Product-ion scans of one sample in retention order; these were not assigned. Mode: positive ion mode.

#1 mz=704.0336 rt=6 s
644.0089, 999 | 645.0220, 186 | 646.0207, 54

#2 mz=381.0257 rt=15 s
80.9488, 250 | 82.9453, 217 | 131.0033, 64 | 138.9054, 79 | 152.0186, 59 | 164.9282, 146 | 191.0418, 93 | 198.8623, 270 | 200.8589, 91 | 203.0276, 71 | 203.0516, 999 | 206.9028, 71 | 207.0161, 103 | 254.8212, 134 | 255.0313, 170 | 262.0711, 59 | 266.8522, 88 | 269.0433, 77 | 274.9083, 138 | 283.0273, 81 | 337.0297, 86 | 381.0254, 538

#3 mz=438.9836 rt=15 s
80.9482, 85 | 196.8590, 54 | 198.8631, 61 | 199.9914, 51 | 206.8915, 53 | 207.0114, 47 | 254.8227, 77 | 256.8165, 77 | 316.8053, 41 | 381.0241, 283 | 396.9974, 62 | 403.0079, 999 | 404.0111, 111 | 405.0149, 50

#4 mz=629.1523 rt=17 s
315.0776, 104 | 337.0600, 999 | 338.0631, 137 | 629.1534, 78

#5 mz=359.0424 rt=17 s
96.0064, 15 | 134.0188, 20 | 134.0570, 22 | 164.0208, 19 | 178.0178, 18 | 179.0597, 20 | 199.9910, 35 | 204.0216, 62 | 226.0039, 22 | 255.0289, 45 | 257.0540, 16 | 261.0432, 21 | 269.0471, 119 | 270.0504, 20 | 271.0652, 28 | 284.0353, 19 | 287.0516, 31 | 301.0356, 107 | 313.0267, 18 | 315.0485, 41 | 341.0479, 21 | 359.0421, 999

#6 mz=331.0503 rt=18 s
150.9721, 59 | 166.9602, 34 | 178.9893, 37 | 179.0468, 32 | 181.0625, 57 | 197.0591, 33 | 199.0707, 32 | 203.0463, 66 | 209.0972, 42 | 214.0391, 35 | 224.9687, 32 | 225.0507, 153 | 229.0005, 32 | 234.8746, 32 | 235.0599, 37 | 243.0651, 97 | 259.0616, 33 | 261.0491, 32 | 279.0891, 71 | 287.0500, 137 | 305.0659, 177 | 331.0513, 999

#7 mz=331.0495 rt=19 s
96.9183, 63 | 124.0299, 60 | 128.1207, 72 | 142.0182, 72 | 150.9707, 63 | 162.9513, 53 | 163.0504, 70 | 199.8208, 55 | 203.0376, 58 | 204.0595, 72 | 208.9454, 74 | 213.0513, 56 | 225.0486, 185 | 243.0660, 207 | 261.0777, 56 | 269.0435, 116 | 272.9720, 68 | 287.0564, 183 | 288.0486, 63 | 288.1517, 84 | 305.0582, 161 | 331.0519, 999

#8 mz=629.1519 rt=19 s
315.0772, 187 | 337.0602, 999 | 338.0620, 124 | 629.1557, 86

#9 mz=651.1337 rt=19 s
269.0438, 50 | 315.0786, 999 | 316.0824, 104 | 359.0432, 665 | 360.0455, 117 | 403.0049, 66 | 651.1350, 271

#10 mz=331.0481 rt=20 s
116.9077, 35 | 122.9854, 49 | 150.9810, 34 | 181.0584, 55 | 183.0493, 43 | 186.0404, 45 | 193.0275, 43 | 207.0471, 46 | 221.0182, 45 | 225.0506, 139 | 226.0542, 35 | 245.0402, 43 | 249.0734, 39 | 260.9775, 56 | 262.0741, 51 | 269.0477, 162 | 269.1085, 50 | 287.0536, 254 | 289.0396, 49 | 305.0280, 53 | 305.0602, 162 | 331.0498, 999

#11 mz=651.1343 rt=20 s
203.0490, 53 | 269.0436, 51 | 315.0774, 999 | 316.0814, 172 | 317.0836, 47 | 337.0588, 54 | 353.0218, 56 | 359.0410, 720 | 360.0445, 149 | 651.1379, 316

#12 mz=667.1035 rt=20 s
271.0534, 58 | 315.0783, 535 | 315.8008, 56 | 316.0768, 58 | 316.9493, 58 | 331.0585, 67 | 336.9338, 56 | 337.0582, 76 | 372.9959, 62 | 375.0132, 999 | 376.0070, 134 | 380.0349, 56 | 381.0244, 247 | 396.9924, 141 | 430.0719, 67 | 460.9771, 65 | 488.0207, 64 | 540.0022, 88 | 622.0262, 496 | 623.0183, 62 | 647.0870, 85 | 667.1079, 708

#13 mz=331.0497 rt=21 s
112.0078, 403 | 150.9715, 524 | 164.9229, 185 | 171.9949, 306 | 199.0732, 209 | 203.0314, 330 | 207.0439, 975 | 216.0240, 242 | 225.0654, 201 | 225.9990, 274 | 243.0606, 475 | 250.9626, 153 | 261.0744, 685 | 266.9810, 169 | 269.0414, 411 | 270.0403, 306 | 287.0529, 620 | 304.6715, 137 | 305.0634, 999 | 306.0680, 290 | 315.1132, 201 | 323.0765, 266

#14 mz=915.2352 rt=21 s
112.8908, 111 | 182.0394, 105 | 186.0021, 100 | 212.9959, 100 | 258.9650, 138 | 315.0766, 999 | 316.0752, 208 | 331.0507, 437 | 337.0486, 176 | 353.0298, 193 | 359.0381, 164 | 574.0588, 97 | 623.1331, 173 | 639.0549, 103 | 645.1412, 105 | 651.1108, 120 | 659.0744, 114 | 691.5032, 97 | 733.0303, 100 | 749.1060, 97 | 777.0383, 126 | 792.9703, 100

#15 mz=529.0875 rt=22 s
113.0177, 126 | 167.9921, 72 | 175.0305, 75 | 222.9872, 72 | 235.1006, 120 | 264.0297, 87 | 267.0518, 96 | 280.0487, 81 | 301.0428, 84 | 316.9547, 123 | 337.0629, 999 | 338.0675, 93 | 351.0460, 75 | 353.0351, 93 | 359.0379, 891 | 359.9975, 147 | 360.0480, 188 | 361.1094, 84 | 381.0211, 168 | 396.9956, 102 | 436.9868, 72 | 519.9984, 93

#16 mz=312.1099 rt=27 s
97.0265, 742 | 132.0656, 342 | 132.0976, 999 | 133.0320, 457 | 150.0556, 414 | 156.9363, 342 | 182.0434, 428 | 223.0091, 342 | 228.8814, 442 | 271.9706, 428 | 276.0929, 899 | 294.0973, 442 | 303.1735, 471 | 310.2288, 314

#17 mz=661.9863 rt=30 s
237.0717, 79 | 315.0804, 106 | 359.7688, 90 | 406.0589, 44 | 463.0453, 65 | 526.8722, 83 | 529.9422, 58 | 540.1298, 81 | 574.8417, 51 | 585.0722, 76 | 586.4935, 76 | 590.8508, 42 | 604.8444, 72 | 622.0125, 55 | 658.8142, 90 | 659.8073, 62 | 659.9169, 60 | 659.9916, 999

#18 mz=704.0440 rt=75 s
644.0115, 999 | 645.0204, 192 | 677.7316, 47

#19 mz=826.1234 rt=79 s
188.0672, 137 | 205.0585, 60 | 205.0946, 437 | 206.1039, 101 | 331.0047, 55 | 470.0801, 41 | 510.9403, 42 | 516.6809, 50 | 539.9999, 115 | 541.9075, 53 | 589.9662, 60 | 622.0263, 999 | 623.0366, 193 | 633.0418, 50 | 638.6371, 50 | 644.0086, 72 | 652.7665, 42 | 654.4684, 55 | 670.5125, 49

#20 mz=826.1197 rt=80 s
188.0695, 293 | 202.9444, 45 | 205.0954, 192 | 206.0912, 46 | 246.9014, 45 | 394.9607, 53 | 401.1046, 41 | 456.3442, 46 | 622.0287, 999 | 623.0244, 115 | 644.9882, 56 | 651.0262, 46 | 660.3907, 63 | 776.8387, 41 | 787.6268, 53

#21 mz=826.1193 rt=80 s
188.0683, 113 | 189.0722, 69 | 205.0990, 492 | 495.8399, 59 | 540.0090, 48 | 622.0286, 999 | 622.0952, 40 | 623.0233, 128 | 644.0125, 119

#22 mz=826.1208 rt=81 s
188.0728, 105 | 205.0932, 178 | 206.0984, 86 | 541.0175, 40 | 622.0300, 999 | 623.0278, 127 | 624.0272, 50 | 644.0098, 45 | 761.4538, 41

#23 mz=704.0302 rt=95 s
351.0306, 42 | 440.7961, 48 | 583.8472, 57 | 594.4014, 46 | 602.0139, 64 | 640.9916, 41 | 644.0092, 999 | 645.0142, 288

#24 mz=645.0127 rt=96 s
246.9380, 76 | 391.0433, 64 | 433.8889, 69 | 449.1861, 61 | 450.7997, 81 | 462.9226, 83 | 512.8040, 44 | 524.7359, 56 | 538.7638, 105 | 606.8295, 61 | 641.7062, 51 | 642.7990, 39 | 645.0129, 999

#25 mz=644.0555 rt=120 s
135.0049, 820 | 276.9503, 410 | 418.8346, 513 | 479.7355, 435 | 540.8312, 999 | 542.7292, 589 | 584.7983, 589 | 602.0110, 640

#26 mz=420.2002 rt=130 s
145.0594, 35 | 201.1221, 80 | 215.1380, 35 | 233.1439, 31 | 244.1706, 149 | 245.1706, 32 | 264.7130, 27 | 273.1196, 36 | 320.8520, 32 | 320.9351, 49 | 322.9918, 35 | 332.9466, 20 | 372.9709, 32 | 420.2051, 999

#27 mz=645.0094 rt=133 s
129.0991, 203 | 158.9632, 282 | 173.0944, 217 | 219.2377, 246 | 292.9319, 297 | 295.1125, 195 | 340.8614, 217 | 378.8427, 203 | 378.9875, 246 | 379.9597, 203 | 420.8458, 217 | 461.7627, 239 | 497.0176, 181 | 503.8099, 159 | 521.2312, 282 | 535.2078, 217 | 547.8223, 210 | 582.7346, 217 | 589.0864, 203 | 609.7975, 210 | 633.1332, 130 | 645.0189, 999

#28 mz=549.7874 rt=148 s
110.0481, 79 | 110.0730, 68 | 169.0753, 77 | 175.1193, 168 | 198.1280, 64 | 200.1013, 60 | 201.1204, 60 | 209.0542, 62 | 271.1736, 62 | 288.1238, 56 | 296.1443, 261 | 324.1491, 118 | 325.0561, 64 | 325.1628, 68 | 384.2153, 72 | 405.1516, 60 | 409.7535, 70 | 488.3421, 60 | 489.0345, 81 | 490.2995, 68 | 519.0118, 62 | 549.7857, 999

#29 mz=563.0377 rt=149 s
80.9474, 55 | 283.1362, 63 | 293.0120, 999 | 294.0187, 132 | 295.0134, 196 | 296.0121, 69 | 311.0232, 92 | 314.9939, 55 | 326.8091, 85 | 363.0180, 63 | 376.9613, 58 | 438.7199, 103 | 444.9272, 161 | 467.8911, 55 | 475.1842, 45 | 498.9604, 90 | 524.2922, 82 | 554.0150, 114

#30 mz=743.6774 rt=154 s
230.0710, 108 | 240.1316, 129 | 268.1260, 193 | 280.0895, 69 | 310.0668, 73 | 330.1400, 77 | 382.1616, 68 | 497.1968, 98 | 504.7722, 126 | 514.7596, 61 | 560.5899, 56 | 578.3079, 110 | 640.7476, 61 | 680.3455, 106 | 680.8604, 85 | 735.8728, 82 | 737.6753, 128 | 738.0214, 92 | 738.3521, 120 | 738.6812, 116 | 740.2875, 170 | 743.6779, 999

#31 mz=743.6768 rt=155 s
171.0707, 49 | 215.1230, 59 | 240.1305, 75 | 259.0972, 69 | 268.1309, 85 | 285.1573, 51 | 288.1364, 47 | 337.1483, 51 | 344.1279, 60 | 354.1821, 47 | 382.1691, 53 | 578.8045, 80 | 592.6137, 54 | 623.3456, 52 | 644.0205, 61 | 651.8398, 68 | 654.6324, 152 | 680.3571, 87 | 685.3344, 71 | 738.0047, 92 | 738.3369, 64 | 743.6762, 999

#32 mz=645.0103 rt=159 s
214.9174, 470 | 226.0770, 329 | 226.9450, 270 | 291.1069, 353 | 326.7751, 376 | 341.9594, 411 | 361.0898, 400 | 375.3928, 270 | 408.7993, 341 | 453.8558, 353 | 459.8338, 435 | 465.1540, 458 | 466.7661, 223 | 484.0527, 306 | 522.6994, 388 | 545.9662, 317 | 546.2158, 317 | 562.9672, 235 | 579.3315, 235 | 589.8473, 200 | 645.0174, 999

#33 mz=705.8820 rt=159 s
182.0829, 64 | 228.1296, 95 | 332.7780, 43 | 428.2362, 60 | 452.8694, 41 | 462.9968, 60 | 470.7702, 41 | 518.8391, 69 | 562.8049, 50 | 567.9876, 83 | 592.3561, 45 | 595.3227, 43 | 604.3589, 77 | 606.7718, 45 | 614.9771, 65 | 618.8390, 55 | 644.0082, 999 | 645.0164, 361 | 646.0159, 129 | 648.8083, 53 | 664.7941, 67 | 694.3859, 83

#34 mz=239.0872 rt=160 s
135.1150, 91 | 163.1098, 83 | 192.1041, 179 | 198.0655, 59 | 239.0847, 999

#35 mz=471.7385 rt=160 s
86.0981, 999 | 87.1020, 255 | 132.0980, 286 | 132.9797, 159 | 179.0780, 191 | 210.8528, 255 | 216.9217, 159 | 274.1024, 191 | 290.7920, 210 | 290.9085, 185 | 297.1615, 229 | 305.9031, 261 | 308.8679, 305 | 330.9787, 216 | 341.1074, 197 | 350.8589, 248 | 363.1780, 248 | 368.1326, 159 | 382.9968, 299 | 452.1113, 229 | 453.2516, 197 | 469.2000, 159

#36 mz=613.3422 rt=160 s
256.0491, 63 | 338.1231, 54 | 339.1509, 83 | 355.1261, 46 | 375.1568, 52 | 433.9840, 50 | 434.0740, 69 | 435.0461, 119 | 435.0843, 200 | 436.0675, 56 | 437.0589, 50 | 439.0797, 131 | 441.1002, 79 | 450.9062, 73 | 453.0887, 42 | 494.6842, 52 | 535.1541, 38 | 554.0682, 65 | 577.2872, 73 | 599.5202, 56 | 611.0952, 54 | 613.3453, 999

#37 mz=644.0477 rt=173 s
90.9745, 693 | 269.9840, 408 | 273.1068, 815 | 286.7682, 489 | 288.9136, 510 | 348.9102, 550 | 401.0382, 999 | 412.2739, 693 | 437.9192, 897 | 460.8489, 611 | 466.8116, 408 | 473.0502, 673 | 478.8787, 428 | 495.8416, 510 | 502.7087, 408 | 505.8984, 530 | 521.7783, 448 | 527.0458, 387 | 546.0628, 754 | 566.5064, 510 | 602.0380, 591 | 622.0425, 530

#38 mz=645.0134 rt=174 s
128.9549, 370 | 171.1168, 296 | 266.0604, 305 | 267.8696, 314 | 320.2527, 259 | 337.2461, 361 | 412.2955, 684 | 413.2614, 342 | 413.2880, 388 | 430.2925, 342 | 431.2945, 509 | 484.8520, 259 | 496.8092, 435 | 505.9536, 268 | 512.7325, 287 | 524.5060, 250 | 551.3969, 259 | 558.9600, 444 | 566.8628, 268 | 578.9082, 305 | 586.2680, 277 | 645.0049, 999

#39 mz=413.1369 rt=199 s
132.9878, 112 | 142.9382, 999 | 152.9874, 62 | 175.1473, 57 | 193.9412, 60 | 236.9222, 55 | 254.1948, 62 | 271.0754, 67 | 286.0942, 86 | 293.0323, 76 | 313.2013, 81 | 353.0481, 43 | 357.9957, 122 | 366.9964, 60 | 371.9849, 50

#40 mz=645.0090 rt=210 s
80.9446, 511 | 120.9882, 999 | 133.1024, 577 | 304.8737, 400 | 368.3174, 821 | 389.2794, 600 | 390.9151, 755 | 396.2849, 511 | 405.1841, 844 | 415.3127, 600 | 451.1893, 821 | 464.8591, 511 | 472.3052, 600 | 483.5247, 689 | 496.9876, 777 | 530.9905, 622 | 547.5270, 755 | 560.7230, 821 | 582.9065, 600 | 606.9889, 422 | 637.8628, 400 | 645.0178, 666

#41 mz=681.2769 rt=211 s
200.8620, 132 | 228.9272, 93 | 272.9117, 106 | 285.1169, 84 | 287.1358, 132 | 299.1347, 670 | 300.1439, 171 | 363.9296, 129 | 369.1594, 87 | 411.1588, 213 | 429.1677, 999 | 430.1669, 87 | 472.3054, 87 | 483.1853, 129 | 505.9523, 87 | 506.1391, 129 | 510.8392, 126 | 551.1984, 113 | 590.2537, 93 | 621.9250, 113 | 638.9910, 110 | 646.9927, 84

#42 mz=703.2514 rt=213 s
214.1391, 81 | 215.8984, 65 | 216.9225, 69 | 222.0365, 53 | 228.9006, 57 | 257.2224, 67 | 345.1327, 67 | 375.4041, 87 | 389.9608, 59 | 420.7870, 67 | 450.1530, 83 | 451.1456, 55 | 522.8262, 93 | 540.8046, 73 | 608.2333, 55 | 613.0954, 63 | 631.1271, 67 | 640.8849, 63 | 643.8777, 63 | 644.0103, 999 | 645.0257, 184 | 703.2618, 168

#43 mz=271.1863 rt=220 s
186.9157, 58 | 195.1320, 53 | 235.1761, 51 | 247.0320, 56 | 253.1794, 60 | 255.1552, 160 | 269.1576, 58 | 271.1860, 999

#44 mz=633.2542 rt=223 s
199.0177, 68 | 240.0878, 77 | 271.0972, 82 | 273.1199, 64 | 275.2855, 90 | 299.1348, 240 | 303.1294, 73 | 328.1331, 101 | 344.0129, 86 | 408.7751, 68 | 411.1492, 112 | 427.1534, 97 | 429.1609, 187 | 437.0476, 66 | 450.7703, 66 | 452.7624, 75 | 484.1843, 71 | 486.7646, 73 | 570.0082, 86 | 570.2189, 75 | 602.2121, 75 | 633.2573, 999

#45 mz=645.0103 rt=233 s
141.0077, 326 | 164.9185, 208 | 226.9512, 247 | 287.1370, 366 | 315.0117, 297 | 355.1499, 405 | 361.8315, 237 | 389.9259, 316 | 404.9068, 257 | 406.8343, 396 | 410.4246, 227 | 416.2770, 425 | 432.9508, 247 | 466.8093, 336 | 472.9071, 307 | 522.8152, 257 | 527.0523, 237 | 529.0316, 237 | 551.6280, 247 | 611.6826, 247 | 641.2068, 247 | 645.0165, 999

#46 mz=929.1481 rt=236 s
140.9764, 103 | 175.0367, 71 | 230.8988, 69 | 308.1275, 999 | 308.2188, 79 | 309.1215, 169 | 326.1267, 81 | 397.2654, 86 | 470.3121, 83 | 492.6747, 71 | 520.7824, 101 | 532.9855, 86 | 588.7568, 74 | 639.7485, 76 | 644.0129, 498 | 645.0117, 169 | 645.0634, 76 | 751.1651, 79 | 787.7832, 110 | 809.0012, 69 | 926.5313, 155 | 927.5968, 172

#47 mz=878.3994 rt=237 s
154.8824, 111 | 161.0935, 153 | 186.0783, 81 | 223.1534, 75 | 308.1241, 999 | 309.1364, 182 | 326.1460, 93 | 327.1386, 111 | 369.1138, 99 | 399.0315, 78 | 426.9955, 87 | 497.1622, 132 | 541.6904, 96 | 593.2626, 443 | 594.2787, 114 | 597.1585, 126 | 694.2462, 93 | 746.1700, 87 | 750.8779, 108 | 791.7498, 108 | 817.4147, 150 | 851.4514, 78

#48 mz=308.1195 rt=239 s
80.9456, 538 | 83.0826, 999 | 176.8926, 948 | 194.9033, 512 | 218.9562, 717 | 250.1597, 615 | 306.1709, 487

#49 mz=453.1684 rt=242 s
106.9671, 87 | 254.8830, 73 | 265.1968, 108 | 269.1519, 70 | 324.8927, 56 | 331.2156, 82 | 348.9731, 68 | 354.2929, 52 | 412.9332, 66 | 415.2800, 56 | 434.0780, 42 | 453.1716, 999

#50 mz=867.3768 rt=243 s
86.0958, 44 | 274.0920, 63 | 312.8880, 41 | 383.2281, 48 | 438.1981, 113 | 447.8199, 63 | 453.1683, 999 | 454.1721, 253 | 455.1617, 144 | 456.1491, 65 | 562.1277, 41 | 574.8849, 63 | 640.9116, 41 | 655.0421, 50 | 674.8389, 62 | 693.0569, 53 | 702.6177, 50 | 703.7516, 44 | 733.0653, 41 | 752.0563, 67 | 762.3514, 65 | 824.8580, 46

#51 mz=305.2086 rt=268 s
212.2191, 53 | 244.8569, 64 | 248.8007, 35 | 263.1239, 35 | 281.0520, 49 | 282.8987, 58 | 283.9058, 102 | 305.2055, 999

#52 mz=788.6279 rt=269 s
124.9990, 171 | 184.0721, 999 | 185.0752, 181 | 216.8742, 131 | 236.9162, 141 | 288.0388, 77 | 318.2134, 84 | 371.0186, 104 | 479.3129, 74 | 493.9318, 80 | 528.7601, 134 | 541.0474, 70 | 603.5652, 141 | 625.6870, 94 | 627.7109, 117 | 668.9906, 80 | 685.4000, 134 | 708.9510, 90 | 715.5590, 114 | 746.9905, 114 | 768.2953, 101 | 788.6199, 727

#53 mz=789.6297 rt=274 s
124.9972, 70 | 184.0720, 999 | 299.1399, 78 | 310.9315, 88 | 383.1771, 55 | 435.3224, 60 | 479.2284, 103 | 497.1260, 60 | 506.3318, 60 | 522.2574, 73 | 610.6508, 80 | 611.7227, 73 | 630.2658, 88 | 666.2075, 75 | 687.0204, 58 | 753.1337, 63 | 767.1630, 90 | 785.6649, 78 | 786.5306, 65 | 787.0434, 58 | 787.6533, 123 | 789.6384, 218

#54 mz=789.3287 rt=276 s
170.9690, 54 | 177.0879, 85 | 184.0717, 999 | 185.0753, 66 | 288.9749, 56 | 299.1455, 177 | 300.1434, 145 | 302.1337, 68 | 303.0966, 74 | 313.1653, 72 | 343.1503, 70 | 403.9233, 60 | 466.1428, 54 | 483.1085, 60 | 496.1327, 66 | 503.1880, 413 | 504.2106, 81 | 505.2140, 85 | 657.2720, 66 | 762.0472, 60 | 775.4062, 58 | 789.3224, 80

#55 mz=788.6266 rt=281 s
184.0443, 44 | 184.0720, 999 | 185.0737, 65 | 417.1774, 51 | 624.0014, 40 | 785.6532, 67 | 788.6245, 167

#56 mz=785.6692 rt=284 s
184.0708, 999 | 377.2694, 47 | 670.8973, 57 | 785.6685, 50

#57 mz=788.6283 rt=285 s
184.0722, 999 | 185.0738, 106 | 688.9606, 44 | 785.6564, 132 | 786.6019, 58 | 786.6683, 122 | 788.6185, 505

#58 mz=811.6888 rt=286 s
136.9907, 70 | 146.9802, 95 | 184.0728, 999 | 264.2667, 114 | 313.0961, 87 | 332.7703, 73 | 384.7706, 108 | 444.2170, 92 | 506.7821, 89 | 519.0933, 89 | 546.7263, 106 | 569.3088, 81 | 606.9868, 70 | 620.5244, 76 | 637.0056, 76 | 649.6595, 73 | 658.4236, 79 | 688.9409, 92 | 699.7521, 81 | 762.9033, 79 | 763.0239, 95 | 793.6799, 97

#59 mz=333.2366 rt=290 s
83.0854, 50 | 85.1008, 86 | 240.2759, 53 | 269.1802, 84 | 286.1162, 97 | 290.0709, 105 | 292.9052, 53 | 308.2193, 67 | 313.3058, 42 | 333.2396, 999

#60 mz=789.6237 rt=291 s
125.0006, 61 | 184.0722, 999 | 185.0745, 196 | 699.6392, 45 | 785.6499, 51 | 786.6417, 74 | 789.6206, 282

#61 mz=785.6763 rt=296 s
124.9941, 40 | 184.0712, 999

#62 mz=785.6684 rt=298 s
184.0728, 999 | 184.1604, 42 | 185.0737, 154 | 785.6602, 41

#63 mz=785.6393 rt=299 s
184.0717, 999 | 785.6472, 40

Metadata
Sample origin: Homo sapiens
MS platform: maXis
Study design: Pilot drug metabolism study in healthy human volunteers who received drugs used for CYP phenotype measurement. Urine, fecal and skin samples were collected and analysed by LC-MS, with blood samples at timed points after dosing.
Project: DrugMetabolism
